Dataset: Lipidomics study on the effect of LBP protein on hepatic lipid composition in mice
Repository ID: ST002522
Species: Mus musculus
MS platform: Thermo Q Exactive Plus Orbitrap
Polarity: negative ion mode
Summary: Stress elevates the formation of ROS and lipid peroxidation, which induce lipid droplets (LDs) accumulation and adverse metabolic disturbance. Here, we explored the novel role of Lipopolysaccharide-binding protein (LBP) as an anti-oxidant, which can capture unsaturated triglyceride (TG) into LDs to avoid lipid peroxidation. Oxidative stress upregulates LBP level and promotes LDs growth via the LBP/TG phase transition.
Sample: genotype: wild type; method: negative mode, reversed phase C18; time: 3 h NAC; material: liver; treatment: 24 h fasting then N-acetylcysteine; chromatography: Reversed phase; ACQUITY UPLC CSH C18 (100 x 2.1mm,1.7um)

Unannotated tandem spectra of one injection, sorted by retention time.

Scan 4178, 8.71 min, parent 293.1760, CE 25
236.105:100 221.155:65 293.178:54 220.147:16 193.160:15 249.188:7 144.899:4 144.957:4

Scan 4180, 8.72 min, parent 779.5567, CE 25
719.537:100 256.237:54 253.218:48 254.221:47 255.230:40 257.240:31 717.523:16 718.527:9 144.904:9 101.005:9 664.288:8 168.051:7 138.977:7 233.999:6

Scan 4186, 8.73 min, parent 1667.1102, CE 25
885.552:100 283.265:10 303.234:9 241.012:8 301.230:7 581.311:6 419.258:4 222.999:4 98.394:4 144.892:3 719.625:3 152.994:2 1274.880:2 110.930:2

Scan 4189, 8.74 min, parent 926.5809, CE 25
303.233:100 764.524:86 926.581:69 281.248:48 478.293:10 152.995:9 301.208:7 417.239:7 259.243:5 671.565:4

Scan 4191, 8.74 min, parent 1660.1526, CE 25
792.555:100 303.233:85 281.248:32 329.249:20 506.324:9 255.234:9 852.570:5 259.241:4 88.061:4 168.043:3 818.573:3 792.385:3 766.540:2 540.802:2

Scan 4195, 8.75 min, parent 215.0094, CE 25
215.009:100 214.961:1 215.128:1 215.058:1 214.970:1 215.048:1

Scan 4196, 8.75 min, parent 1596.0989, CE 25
788.524:100 327.233:86 281.249:68 283.243:33 478.294:15 140.011:6 229.196:5 87.613:4 196.037:4 460.283:3 78.958:3

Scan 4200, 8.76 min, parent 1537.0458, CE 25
747.519:100 281.249:67 255.233:25 152.995:5 83.057:3 391.228:3 483.273:3 465.260:3

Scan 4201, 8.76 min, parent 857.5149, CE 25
789.527:100 327.233:65 281.249:54 328.237:52 282.252:36 283.242:22 857.520:19 284.245:18 479.302:13 478.290:12 797.556:6 301.233:5 140.010:5 303.232:5

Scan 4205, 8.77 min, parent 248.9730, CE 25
248.973:100 249.036:1

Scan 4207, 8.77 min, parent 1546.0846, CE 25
788.524:100 327.233:85 281.248:59 283.243:30 478.294:15 229.196:5 140.011:4 87.613:4 196.037:3 460.285:3 789.528:3 78.958:2

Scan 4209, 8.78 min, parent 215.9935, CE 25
215.993:100 144.008:2

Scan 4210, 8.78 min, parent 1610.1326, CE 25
792.555:100 742.540:93 303.233:70 279.233:68 255.233:51 281.249:30 861.547:17 329.249:15 506.327:7 480.311:7 301.240:6 259.243:4 88.061:3 168.043:3

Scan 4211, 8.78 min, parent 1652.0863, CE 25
862.554:100 861.551:97 283.265:19 241.012:18 279.233:15 301.216:14 581.310:8 419.257:8 862.741:5 152.995:5 280.238:4 223.001:4 95.839:4 284.268:4

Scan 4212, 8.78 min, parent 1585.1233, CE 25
303.233:100 255.233:93 279.233:90 742.539:80 767.543:79 766.540:76 743.542:71 304.236:27 280.236:24 256.236:17 301.233:14 480.307:13 168.042:7 259.242:6

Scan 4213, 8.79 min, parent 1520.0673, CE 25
762.508:100 327.233:79 255.233:50 283.243:31 452.279:14 788.523:5 229.196:5 84.722:3 140.011:3 196.038:3 434.268:3 281.251:2

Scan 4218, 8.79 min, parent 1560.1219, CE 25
742.540:100 279.233:76 255.233:37 802.561:6 480.309:5 82.504:4

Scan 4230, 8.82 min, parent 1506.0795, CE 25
747.518:100 748.522:90 281.249:89 255.233:39 282.251:27 301.208:12 256.236:10 152.995:8 688.549:5 483.273:4 83.169:4 391.225:4 748.367:4 687.547:4

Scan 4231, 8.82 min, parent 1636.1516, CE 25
818.570:100 279.233:80 742.538:80 329.248:57 255.233:30 281.248:30 817.558:13 301.204:12 168.058:11 1312.884:10 435.566:9 89.046:8 421.671:8 107.874:8

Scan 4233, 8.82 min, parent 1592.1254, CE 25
279.233:100 775.548:86 774.544:80 742.540:74 327.233:70 743.543:62 255.233:40 283.270:29 419.257:26 328.236:26 280.236:23 747.499:22 748.502:22 835.536:19

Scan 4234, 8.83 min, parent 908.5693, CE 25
746.514:100 327.233:80 908.569:68 283.243:25 375.230:19 436.283:19 301.223:13 122.000:7 418.275:7 82.946:4 788.527:4 239.236:3 229.196:2 177.164:2

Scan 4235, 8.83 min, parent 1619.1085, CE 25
861.550:100 279.233:14 283.265:10 241.012:9 419.257:6 581.310:6 95.727:4 152.995:3 862.540:3 801.562:2

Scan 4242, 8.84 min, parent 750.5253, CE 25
690.564:100 750.527:15 168.042:10 282.251:7 689.561:6 281.248:5 283.255:5 255.233:4 78.958:3 256.236:3

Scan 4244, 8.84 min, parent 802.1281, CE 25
279.233:100 742.540:64 255.233:35 480.309:7

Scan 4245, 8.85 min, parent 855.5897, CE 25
795.563:100 304.237:65 303.232:47 305.240:35 282.253:22 96.959:17 283.256:13 301.244:13 281.248:12 301.203:12 330.252:12 331.256:11 794.559:10 306.243:9

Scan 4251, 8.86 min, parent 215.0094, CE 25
215.009:100 214.960:1 215.127:1 214.970:1 215.073:1

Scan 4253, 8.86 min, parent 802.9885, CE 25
279.233:100 742.540:46 255.233:34 743.543:14 280.236:10 480.309:5 256.236:3 168.042:3

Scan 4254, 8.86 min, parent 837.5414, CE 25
750.515:100 152.995:50 283.265:50 284.269:44 837.546:39 419.256:33 777.554:32 420.261:30 78.958:24 329.244:22 328.235:18 438.272:15 437.267:14 285.275:13

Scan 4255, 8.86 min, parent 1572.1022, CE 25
327.233:100 788.525:68 814.540:55 281.249:45 283.242:37 307.263:24 478.293:13 301.237:9 329.248:8 504.312:7 140.011:6 305.246:6 134.501:5 78.958:5

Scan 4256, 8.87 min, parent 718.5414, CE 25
718.539:100 283.264:49 301.217:18 255.232:14 152.996:7 231.159:4 147.106:4 153.857:4

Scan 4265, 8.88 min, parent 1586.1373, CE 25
279.233:100 769.559:46 742.540:44 768.555:42 743.544:37 281.249:36 280.236:25 255.233:22 282.252:9 256.236:5 301.212:4 168.043:3 480.310:3 828.580:2

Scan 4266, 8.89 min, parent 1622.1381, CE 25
279.233:100 804.555:86 805.560:84 327.233:75 742.542:74 743.543:65 269.249:43 255.233:39 280.237:25 328.236:18 283.243:17 301.220:14 270.253:12 494.326:11

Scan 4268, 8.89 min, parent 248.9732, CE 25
248.973:100 249.036:1 248.912:1

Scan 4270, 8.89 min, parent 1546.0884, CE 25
327.233:100 789.527:80 788.524:71 281.249:68 283.243:39 328.236:32 282.252:17 478.295:16 284.247:13 762.519:8 255.233:8 140.011:7 229.196:6 196.038:6

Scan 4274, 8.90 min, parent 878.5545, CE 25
818.570:100 303.233:86 329.248:69 327.233:63 878.555:60 746.513:50 307.264:32 281.249:29 283.243:21 375.230:13 436.284:11 532.341:8 418.274:7 506.329:5

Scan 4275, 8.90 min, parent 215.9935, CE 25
215.994:100 144.008:2 172.004:1

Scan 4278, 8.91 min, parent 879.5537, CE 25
819.574:100 879.559:58 303.233:50 329.249:47 747.518:44 327.232:36 330.252:36 304.236:34 328.237:25 281.248:24 307.264:19 282.252:14 283.242:13 308.268:13

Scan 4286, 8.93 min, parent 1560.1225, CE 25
742.540:100 279.233:82 255.233:33 802.558:5 480.309:5 303.232:3 82.504:3

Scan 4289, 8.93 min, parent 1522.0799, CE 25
303.233:100 738.509:73 255.233:39 452.278:10 259.243:6 140.011:3 82.056:2 434.268:2

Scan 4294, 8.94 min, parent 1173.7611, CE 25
1173.761:100 257.154:7 677.404:1 895.575:1 277.181:1 955.601:1 459.240:1 301.213:1 387.217:1 205.159:1 915.594:1

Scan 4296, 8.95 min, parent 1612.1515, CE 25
768.555:100 279.233:81 281.248:43 506.324:5 828.576:4 85.394:3 303.233:3 168.042:2

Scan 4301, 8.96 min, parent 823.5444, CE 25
823.543:100 329.249:38 283.264:22 303.232:12 255.233:10 152.996:7 269.248:6 241.011:6 304.237:5 110.936:4 309.280:4 405.245:4 567.298:4 657.417:3

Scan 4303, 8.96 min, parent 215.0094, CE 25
215.009:100 215.128:1 215.059:1 214.961:1 215.049:1 214.971:1

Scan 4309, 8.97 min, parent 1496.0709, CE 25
303.233:100 738.509:77 255.233:42 452.279:11 259.243:6 301.227:3 140.011:3 82.056:2 196.037:2

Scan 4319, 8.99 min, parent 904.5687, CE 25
904.571:100 327.233:98 772.529:80 112.985:51 844.581:46 283.243:40 357.279:38 462.301:25 401.246:25 279.233:20 329.249:18 331.264:18 305.248:13 814.544:11

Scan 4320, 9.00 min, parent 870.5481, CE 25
112.985:100 301.220:8 303.233:4 255.233:3 848.696:2 660.733:2 112.047:2 548.999:2 126.169:2 318.308:2

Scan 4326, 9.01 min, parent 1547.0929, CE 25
764.524:100 303.233:95 329.249:47 281.248:41 255.232:27 478.295:11 331.265:9 790.538:8 279.233:8 301.232:8 452.280:6 304.236:5 140.011:5 259.243:5

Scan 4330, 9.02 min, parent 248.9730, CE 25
248.973:100 248.911:1 249.035:1 249.149:1

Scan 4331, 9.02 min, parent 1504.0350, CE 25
303.233:100 764.524:42 738.509:37 255.233:26 281.248:18 329.248:13 452.277:6 259.244:6 478.294:5 301.240:5 301.198:3 304.236:2 75.807:2 196.036:2

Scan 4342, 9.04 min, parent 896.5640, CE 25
112.985:100 301.214:20 896.557:10 303.233:8 764.530:4 281.248:4 310.128:4 567.115:3 831.193:3 307.836:3

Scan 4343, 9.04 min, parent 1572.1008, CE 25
303.233:100 765.527:44 764.524:40 281.249:36 304.236:28 282.252:8 478.291:7 255.233:6 259.242:6 329.249:6 738.507:4 327.232:4 196.037:3 330.253:3

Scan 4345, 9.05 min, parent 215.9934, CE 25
215.993:100 144.008:2

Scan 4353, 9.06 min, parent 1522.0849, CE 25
303.233:100 764.523:66 281.248:32 738.514:10 255.233:10 478.295:8 301.206:8 259.244:5 329.249:3 84.947:3 301.248:3 279.233:3 196.037:2 281.281:2

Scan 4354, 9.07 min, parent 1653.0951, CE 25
887.566:100 283.264:11 241.011:11 305.248:11 419.258:8 581.314:6 98.618:3 301.237:3 78.958:3 223.001:2

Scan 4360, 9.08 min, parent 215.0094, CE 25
215.009:100 215.128:1 214.960:1 215.057:1

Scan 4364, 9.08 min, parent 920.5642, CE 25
112.985:100 301.205:3 874.629:2 329.246:2

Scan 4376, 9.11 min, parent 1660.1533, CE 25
792.556:100 329.249:57 255.233:28 285.259:11 480.307:10 301.222:8 88.062:4 168.043:3 916.466:3 231.212:2 248.230:2 196.503:2 677.020:2 115.301:2

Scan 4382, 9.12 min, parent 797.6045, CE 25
288.292:100 737.584:60 241.217:32 466.296:5 303.233:2 168.043:2 81.953:2

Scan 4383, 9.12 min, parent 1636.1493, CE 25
792.555:100 768.555:96 305.249:72 329.249:67 255.233:50 888.574:29 887.560:22 301.226:13 279.233:12 480.311:11 281.248:11 285.259:10 283.265:7 241.011:6

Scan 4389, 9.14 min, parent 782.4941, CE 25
279.233:100 714.509:56 255.233:36 452.280:5 391.227:3 782.488:3 695.467:2

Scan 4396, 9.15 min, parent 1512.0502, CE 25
746.513:100 327.233:92 303.233:63 764.526:39 283.243:35 436.284:29 281.249:24 418.271:8 229.196:5 329.248:5 478.294:4 259.243:4 301.204:4 78.958:3

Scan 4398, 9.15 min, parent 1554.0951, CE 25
327.233:100 746.514:80 747.518:78 283.243:36 328.236:33 436.283:30 437.288:12 284.247:11 418.274:9 229.196:6 78.958:4 82.946:3 230.060:3 1122.689:3

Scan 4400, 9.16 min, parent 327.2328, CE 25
327.231:100 283.243:52 75.007:18 229.196:13 108.973:12 112.891:12 210.954:11 200.255:10

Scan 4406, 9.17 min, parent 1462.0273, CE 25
279.233:100 746.513:88 327.233:76 714.508:58 255.233:33 283.243:28 436.284:22 418.273:7 452.278:6 229.196:4 140.011:3 82.945:3 78.958:3

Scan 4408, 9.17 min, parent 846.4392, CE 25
846.434:100 502.203:79 786.394:59 375.231:45 828.426:38 196.895:24 179.892:18 141.959:15 327.235:14 78.958:13 459.159:13 460.167:13 393.240:10 500.185:10

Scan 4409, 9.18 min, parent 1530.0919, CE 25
327.233:100 746.513:83 747.518:80 283.243:37 328.236:32 436.284:27 284.246:11 303.233:11 437.286:9 418.272:7 301.232:6 78.958:5 229.195:5 764.514:4

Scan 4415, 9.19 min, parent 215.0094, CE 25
215.009:100 214.961:1 215.128:1 215.058:1 215.048:1 215.071:1

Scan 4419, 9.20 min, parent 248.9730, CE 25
248.973:100 249.036:1 248.912:1 249.150:1

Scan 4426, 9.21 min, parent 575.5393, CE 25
529.534:100 266.249:11 301.205:7 529.625:6 499.518:5 244.266:4 270.282:3 497.507:3 409.032:3 97.936:3 407.302:3 91.120:2 77.896:2

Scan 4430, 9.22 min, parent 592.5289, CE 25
226.395:100 301.226:63 516.584:33 571.892:30 92.595:30

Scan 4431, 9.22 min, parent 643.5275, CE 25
112.985:100 301.208:7 301.246:6 110.935:5 232.214:3 150.167:3

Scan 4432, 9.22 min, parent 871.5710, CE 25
871.573:100 303.233:23 405.277:21 241.011:11 567.335:7 112.985:6 301.236:5 78.958:3 193.139:2 314.156:2 647.651:2 624.072:2 124.935:2

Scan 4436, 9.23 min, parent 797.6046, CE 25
288.293:100 737.583:70 241.217:31 303.234:8 466.295:6 168.044:4 287.283:3 231.027:3 690.088:3 116.859:3 128.014:3 108.962:3

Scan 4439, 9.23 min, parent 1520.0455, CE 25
327.233:100 772.530:60 746.514:49 283.243:34 462.300:15 436.282:12 279.233:11 301.214:7 777.525:5 328.237:5 741.532:5 229.197:4 418.276:4 140.011:3

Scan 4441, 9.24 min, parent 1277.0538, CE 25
301.215:100 746.512:93 327.232:71 283.241:45 436.283:41 522.387:30 923.340:27 110.937:25 184.998:23

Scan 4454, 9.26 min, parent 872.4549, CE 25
528.218:100 812.409:88 401.245:61 854.442:49 179.891:30 196.894:28 301.244:22 486.184:20 78.958:19 546.229:19 770.513:19 526.202:19 141.959:18 301.203:18

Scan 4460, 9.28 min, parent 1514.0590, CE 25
279.233:100 327.233:67 773.532:58 772.529:49 740.525:45 281.248:37 741.527:34 283.243:25 280.236:25 328.236:24 462.300:17 282.252:10 463.302:8 301.222:6

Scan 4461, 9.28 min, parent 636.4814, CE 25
112.985:100 226.758:19 301.212:12 301.252:10 321.817:9 291.762:7 121.831:6

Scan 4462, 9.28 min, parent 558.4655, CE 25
301.222:100 342.390:41 121.965:39 354.344:35

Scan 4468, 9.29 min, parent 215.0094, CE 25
215.009:100 215.128:1 214.960:1 215.048:1 215.057:1

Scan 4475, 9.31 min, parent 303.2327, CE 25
303.233:100 301.241:14 259.242:14 215.163:7

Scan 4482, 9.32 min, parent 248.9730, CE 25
248.973:100 249.036:1 248.912:1

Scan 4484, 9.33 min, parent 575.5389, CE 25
529.533:100 301.229:59 208.326:18 183.613:18 123.186:17 101.629:16 251.322:16

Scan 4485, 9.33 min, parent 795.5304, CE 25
795.531:100 305.249:4 306.251:3 281.249:2 301.223:2 282.252:2 330.251:2 329.247:1 331.264:1 255.233:1 198.880:1 168.044:1 409.780:1

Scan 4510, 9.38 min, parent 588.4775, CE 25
552.500:100 126.221:46 159.000:42 110.678:42 77.150:37 98.437:37 156.385:36 178.644:35 82.336:34 89.761:32

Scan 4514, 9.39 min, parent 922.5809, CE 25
112.985:100 922.581:52 327.234:36 760.530:31 329.248:23 790.537:22 450.299:11 389.245:10 283.239:10 230.156:8 706.747:8 281.248:8 301.208:7 244.165:7

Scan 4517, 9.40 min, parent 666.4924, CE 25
112.985:100 301.226:29 331.662:11 312.822:9 347.252:8 263.843:7

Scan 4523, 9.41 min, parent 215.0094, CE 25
215.009:100 215.127:1 214.960:1 215.058:1 215.048:1

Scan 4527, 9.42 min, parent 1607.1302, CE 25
327.232:100 774.543:95 773.533:38 283.242:30 772.527:22 328.238:20 464.316:17 226.700:17 301.227:13 329.242:9 462.301:8 1325.364:8 1308.564:8 318.073:7

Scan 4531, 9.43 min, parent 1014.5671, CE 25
112.985:100 301.208:20 180.972:13 301.241:13 499.787:12 647.752:11 810.698:10 173.208:10 103.094:10

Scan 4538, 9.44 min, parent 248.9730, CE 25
248.973:100 249.035:1 248.912:1
